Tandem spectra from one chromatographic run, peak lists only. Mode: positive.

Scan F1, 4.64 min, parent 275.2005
mz,intensity
55.0549,211
57.0341,119
67.0548,307
69.0704,266
79.0547,204
81.0703,460
83.0859,153
91.0545,490
93.0702,419
95.0858,378
105.0701,863
106.0735,107
107.0857,345
109.0649,113
109.1013,174
117.0700,176
119.0856,875
120.0889,129
121.1012,253
123.0806,96
131.0855,279
133.1011,999
134.1042,147
135.0806,104
135.1166,134
145.1010,253
147.1167,842
148.1199,129
149.0958,190
159.1168,243
161.1325,215
163.1114,89
173.1322,129
185.1333,88
257.1899,101
275.2003,810

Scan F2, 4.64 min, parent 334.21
mz,intensity
79.0544,89
81.0703,214
93.0700,142
95.0854,116
105.0701,141
109.1011,113
133.1015,140
134.0322,86
134.1044,85
147.1173,142
152.9705,85
159.1841,88
159.8416,83
292.2270,156
334.2059,999

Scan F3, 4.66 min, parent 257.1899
mz,intensity
67.0548,280
69.0705,210
81.0704,249
83.0859,135
93.0702,119
95.0859,261
105.0700,111
107.0857,152
117.0699,295
119.0858,189
121.1014,214
129.0698,238
131.0856,648
133.1013,203
141.0697,155
143.0858,332
145.1011,999
147.1165,138
155.0857,145
157.1013,510
159.1168,874
161.0962,108
169.1010,289
171.1167,421
173.0960,194
173.1326,487
175.1118,136
183.1169,397
185.1325,329
197.1322,306
199.1479,206
201.1274,154
213.1633,119
239.1793,437
240.0959,306
257.1897,793

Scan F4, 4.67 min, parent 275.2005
mz,intensity
55.0550,185
57.0340,83
67.0548,254
69.0704,235
79.0547,182
81.0704,439
83.0860,143
91.0545,470
93.0701,309
95.0858,267
105.0701,839
107.0491,82
107.0857,288
109.0648,82
109.1011,163
117.0699,112
119.0856,772
121.1013,206
123.0806,88
131.0854,281
133.1011,999
135.0802,95
135.1164,116
143.0854,74
145.1010,276
147.1167,899
149.0962,193
157.1016,81
159.1166,280
161.1324,183
163.1117,130
173.1321,189
183.1169,103
239.1789,73
257.1904,125
275.2003,964

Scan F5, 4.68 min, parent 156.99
mz,intensity
53.9398,25
72.9377,34
74.9381,300
78.9975,47
92.9485,102
97.0079,92
106.9922,242
110.0716,29
113.9639,27
114.9665,22
115.9643,999
116.9729,21
125.0026,327
126.9554,34
133.9746,194

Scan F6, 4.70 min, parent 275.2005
mz,intensity
55.0549,190
67.0548,235
69.0705,241
79.0548,187
81.0703,383
83.0497,82
83.0860,145
91.0546,418
93.0703,306
95.0859,311
105.0701,862
106.0735,86
107.0858,287
109.0651,80
109.1016,143
117.0704,116
119.0856,731
120.0888,107
121.0651,90
121.1011,201
131.0854,241
133.1012,999
134.1044,174
135.0805,91
135.1173,100
145.1010,270
147.1168,745
148.1199,129
149.0955,132
159.1167,212
161.1323,167
163.1117,79
173.1322,147
183.1161,90
257.1900,84
275.2003,633

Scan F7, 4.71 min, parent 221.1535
mz,intensity
55.0548,15
69.0702,56
81.0702,67
83.0859,30
85.0287,60
93.0701,94
95.0858,98
101.9496,20
105.0700,75
107.0856,78
109.0644,16
109.1014,26
119.0859,114
121.0649,23
121.1011,63
123.0805,20
123.1166,18
133.1010,190
135.1168,27
145.1009,52
146.1085,16
147.0805,14
147.1164,30
151.0754,160
159.1167,27
161.1324,660
162.1361,46
163.1114,30
165.0909,57
174.9851,77
175.1476,67
179.1432,72
185.1324,62
203.1426,29
203.1799,14
221.1535,999

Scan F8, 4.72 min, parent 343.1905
mz,intensity
57.0706,41
69.0706,40
114.8916,31
151.0758,27
173.0605,42
173.0965,36
185.0964,54
187.1109,34
199.1119,455
209.0962,50
211.1116,90
213.1265,58
223.1117,135
223.1460,28
224.1195,299
225.1259,92
227.1063,183
239.1068,466
240.1140,199
240.2318,320
241.1219,581
241.1585,152
242.1261,45
250.1355,50
251.1086,29
265.1584,999
266.1620,52
269.1529,228
275.1428,132
278.1291,100
283.1689,270
293.1532,999
294.1567,158
311.1644,50
325.1807,44
343.1904,144

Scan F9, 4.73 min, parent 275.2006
mz,intensity
55.0549,180
57.0341,46
67.0548,182
69.0705,196
79.0546,181
81.0703,334
83.0495,48
83.0861,98
91.0546,380
93.0702,246
95.0858,216
105.0701,703
107.0494,47
107.0857,207
109.0649,84
109.1015,111
117.0696,92
119.0856,692
121.1013,143
123.0804,57
131.0855,183
133.1011,999
134.1045,52
135.0804,79
135.1168,86
145.1012,195
147.1166,478
149.0956,94
157.1012,58
159.1165,185
161.1322,117
163.1120,62
171.1165,51
173.1324,106
257.1900,84
275.2002,569

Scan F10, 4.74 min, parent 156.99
mz,intensity
53.9398,24
72.9376,26
74.9381,311
78.9976,42
92.9484,101
97.0079,98
106.9922,225
110.0715,38
113.9639,26
114.9656,21
115.9642,999
116.9727,23
125.0026,291
126.9554,34
133.9746,208

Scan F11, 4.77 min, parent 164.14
mz,intensity
55.9350,30
72.9377,214
90.9480,89
99.9483,22
100.0245,23
107.0858,22
113.9639,810
115.9429,20
131.9743,189
133.9534,19
140.9724,20
164.1432,999

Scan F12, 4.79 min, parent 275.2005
mz,intensity
55.0549,203
67.0548,206
69.0704,177
79.0547,192
81.0704,365
83.0859,134
91.0546,402
93.0703,237
95.0858,276
97.1016,57
105.0701,803
107.0857,261
109.0646,55
109.1012,139
117.0702,103
119.0856,724
121.1011,152
131.0855,209
133.1011,999
134.1045,70
135.0806,75
135.1171,79
145.1009,258
147.1167,700
149.0961,108
157.1009,52
159.1165,183
161.1322,154
163.1115,69
171.1162,73
173.1323,140
183.1164,62
229.1948,65
239.1792,69
257.1900,103
275.2002,743

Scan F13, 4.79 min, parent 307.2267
mz,intensity
55.0550,140
57.0341,211
67.0549,152
69.0705,71
79.0548,312
81.0703,267
83.0496,87
83.0859,190
91.0546,169
93.0701,183
95.0493,57
95.0859,255
97.1013,270
105.0702,282
107.0491,65
107.0858,999
108.0888,64
109.0652,157
109.1014,155
111.0442,92
117.0704,67
119.0857,203
121.1014,139
123.0800,120
125.0961,277
131.0855,86
133.1012,294
145.1008,194
147.1165,184
149.0960,203
159.1163,150
161.1326,57
163.1116,68
219.1743,88
255.8802,66
275.2004,167

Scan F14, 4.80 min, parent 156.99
mz,intensity
53.9398,22
72.9377,28
74.9380,312
78.9975,43
92.9484,103
97.0079,91
106.9922,244
110.0715,26
113.9641,24
115.9642,999
125.0026,311
126.9553,38
133.9746,196

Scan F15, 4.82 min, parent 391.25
mz,intensity
57.0706,138
71.0861,120
149.0232,999

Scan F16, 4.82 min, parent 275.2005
mz,intensity
55.0549,194
67.0548,205
69.0704,209
71.0498,62
79.0547,197
81.0704,337
83.0859,146
91.0546,486
92.0581,53
93.0703,290
95.0858,254
97.1014,58
105.0702,806
106.0731,95
107.0858,279
109.1014,137
117.0699,95
119.0856,669
120.0891,101
121.1013,180
131.0856,218
133.1011,999
134.1043,137
135.0803,72
135.1170,105
145.1010,262
147.1167,569
148.1206,100
149.0961,82
157.1011,59
159.1168,212
161.1325,175
163.1119,54
171.1169,62
173.1326,135
275.2004,590

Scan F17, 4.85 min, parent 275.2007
mz,intensity
55.0549,199
67.0549,235
69.0341,34
69.0705,205
71.0497,73
79.0547,219
81.0704,355
83.0859,126
91.0547,509
93.0702,226
95.0858,288
105.0701,865
107.0857,256
109.1014,137
117.0701,88
119.0856,798
121.1013,156
123.0805,38
129.0702,62
131.0855,259
133.1012,999
135.0804,111
135.1170,71
145.1011,274
147.1168,782
149.0961,113
157.1014,90
159.1167,239
161.1324,203
163.1116,39
169.1011,69
171.1168,94
173.1326,119
187.1115,34
257.1902,88
275.2004,916

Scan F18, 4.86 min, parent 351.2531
mz,intensity
55.0549,138
57.0341,129
63.9339,289
63.9376,148
67.0549,417
69.0705,181
79.0547,416
81.0704,651
83.0859,119
91.0547,284
93.0703,818
95.0860,519
105.0701,494
107.0859,794
109.1014,265
119.0858,639
121.1014,639
131.0855,265
133.1013,744
135.1168,832
137.0596,67
143.0860,110
145.1012,397
147.1168,811
149.1324,457
157.1012,183
159.1167,340
161.1325,500
171.1172,254
173.1325,170
175.1473,195
185.1328,250
199.1486,154
241.1954,243
259.2056,999
260.2083,58

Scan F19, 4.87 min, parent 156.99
mz,intensity
53.9398,20
72.9377,30
74.9381,304
78.9976,42
92.9485,100
97.0080,88
106.9923,229
110.0716,23
113.9640,23
114.9655,20
115.9643,999
116.9729,21
125.0027,297
126.9556,25
133.9747,202

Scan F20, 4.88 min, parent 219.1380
mz,intensity
67.0549,27
81.0703,31
95.0856,50
105.0703,38
107.0856,96
119.0858,48
121.0647,136
121.1013,45
131.0855,29
134.9562,62
145.0646,34
150.9509,102
152.9666,26
159.0803,177
159.1170,42
161.1320,30
173.0958,47
173.1325,43
175.1115,64
175.1476,32
177.1273,338
199.1094,24
201.1274,999
202.1314,41
203.1436,197
209.1555,31
213.9223,27
219.1385,587

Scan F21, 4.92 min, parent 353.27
mz,intensity
67.0552,737
69.0708,181
79.0551,370
81.0708,999
82.0741,133
83.0864,142
91.0551,224
93.0708,758
94.0741,169
95.0864,809
105.0706,335
106.0741,129
107.0864,602
108.0897,187
109.1019,501
119.0863,369
120.0897,162
121.1019,682
122.1053,138
123.1175,228
131.0863,257
133.1020,388
134.1052,195
135.1175,613
136.1210,171
145.1020,267
147.1176,388
148.1209,260
149.1334,369
159.1177,253
161.1335,219
162.1366,164
163.1495,165
173.1333,215
260.2103,373
261.2226,355

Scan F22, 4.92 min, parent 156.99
mz,intensity
53.9402,25
72.9382,26
74.9385,320
78.9980,38
92.9491,107
97.0086,93
106.9929,232
110.0723,24
113.9645,24
115.9650,999
125.0034,296
126.9562,27
133.9755,213

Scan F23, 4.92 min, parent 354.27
mz,intensity
55.0553,114
67.0553,741
69.0710,148
79.0552,272
81.0709,999
82.0742,123
83.0865,121
91.0551,162
93.0708,568
95.0865,771
96.0898,96
105.0708,155
107.0865,532
109.1021,548
110.1056,89
117.0707,97
119.0865,183
121.1021,596
122.1052,109
123.1177,288
131.0864,270
133.1021,229
135.1177,455
136.1210,110
137.1334,95
145.1021,200
147.1178,204
149.1335,315
150.1369,88
159.1178,195
161.1335,116
163.1493,152
173.1336,181
187.1494,120
261.2229,363
262.2265,150

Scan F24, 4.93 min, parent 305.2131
mz,intensity
55.0190,166
55.0553,276
57.0346,344
67.0553,367
69.0709,152
79.0553,474
81.0709,999
83.0866,207
91.0554,254
93.0709,413
95.0865,274
97.1022,390
105.0709,286
107.0501,149
107.0865,455
109.0658,471
109.1022,179
117.0708,396
119.0866,859
121.0657,274
121.1022,223
123.0814,138
125.0970,285
129.0709,136
131.0865,452
133.1021,197
135.0814,943
143.0866,191
145.1022,570
147.0814,690
149.0971,261
157.1024,239
159.1179,240
161.0972,342
163.1128,138
273.1865,345

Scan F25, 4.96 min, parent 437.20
mz,intensity
64.0520,159
64.0558,53
107.0860,22
109.1023,26
122.8384,14
149.0235,15
193.2408,14
303.1218,59
317.1958,25
437.1948,999

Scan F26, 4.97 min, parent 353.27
mz,intensity
55.0553,141
67.0553,814
69.0710,161
79.0553,398
81.0709,999
83.0865,173
91.0552,271
93.0709,786
94.0741,172
95.0865,909
105.0708,334
107.0865,688
108.0898,164
109.1021,519
119.0865,358
120.0898,208
121.1021,696
122.1055,163
123.1177,310
131.0866,290
133.1022,415
134.1053,190
135.1177,673
136.1208,200
145.1020,241
147.1178,396
148.1211,255
149.1336,401
159.1181,241
161.1338,224
162.1366,180
163.1497,211
173.1339,210
243.2122,185
260.2109,368
261.2228,461

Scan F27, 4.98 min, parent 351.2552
mz,intensity
55.0554,97
57.0346,69
67.0554,287
69.0710,126
79.0553,336
81.0709,485
83.0864,119
91.0552,269
93.0709,625
95.0865,432
105.0709,491
107.0866,514
109.1022,202
117.0708,107
119.0865,590
121.1023,438
131.0865,229
133.1021,800
135.1178,603
143.0867,118
145.1021,312
147.1178,828
149.1335,328
157.1021,147
159.1182,329
161.1335,604
163.1494,78
171.1182,223
173.1336,209
175.1492,200
185.1339,215
199.1497,133
213.1650,91
241.1964,248
259.2074,999
260.2104,67

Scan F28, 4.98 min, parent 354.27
mz,intensity
55.0553,112
67.0554,911
69.0710,155
79.0553,353
81.0710,999
82.0743,148
83.0866,124
91.0552,195
93.0710,703
94.0742,131
95.0866,817
96.0899,160
105.0709,281
107.0866,553
108.0899,120
109.1022,574
110.1056,113
117.0711,111
119.0865,245
121.1021,639
122.1056,142
123.1179,300
131.0864,261
133.1022,302
135.1179,478
136.1211,124
145.1022,226
147.1179,273
149.1336,308
159.1179,202
161.1341,138
163.1502,157
173.1339,202
243.2131,130
261.2233,422
262.2284,130

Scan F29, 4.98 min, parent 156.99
mz,intensity
72.9382,24
74.9386,320
78.9981,36
92.9491,100
97.0087,87
106.9930,190
110.0724,23
113.9647,25
114.9661,21
115.9651,999
116.9736,21
125.0035,246
126.9565,22
133.9756,203

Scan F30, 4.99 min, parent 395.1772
mz,intensity
96.0816,32
98.0974,999
182.1548,152
197.2023,215
293.1080,27
311.1190,515
312.1224,31
377.3537,96
395.1777,37

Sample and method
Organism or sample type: Euphorbiaceae
Acquired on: Q-Exactive Plus
Preparation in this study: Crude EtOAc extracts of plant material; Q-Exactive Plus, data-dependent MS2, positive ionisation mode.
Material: plant crude extract
Setting: New Caledonia
Extract: ethyl acetate
Method: Q-Exactive Plus, ddMS2, positive mode
Study: New Caledonian Euphorbiaceae part1
MassIVE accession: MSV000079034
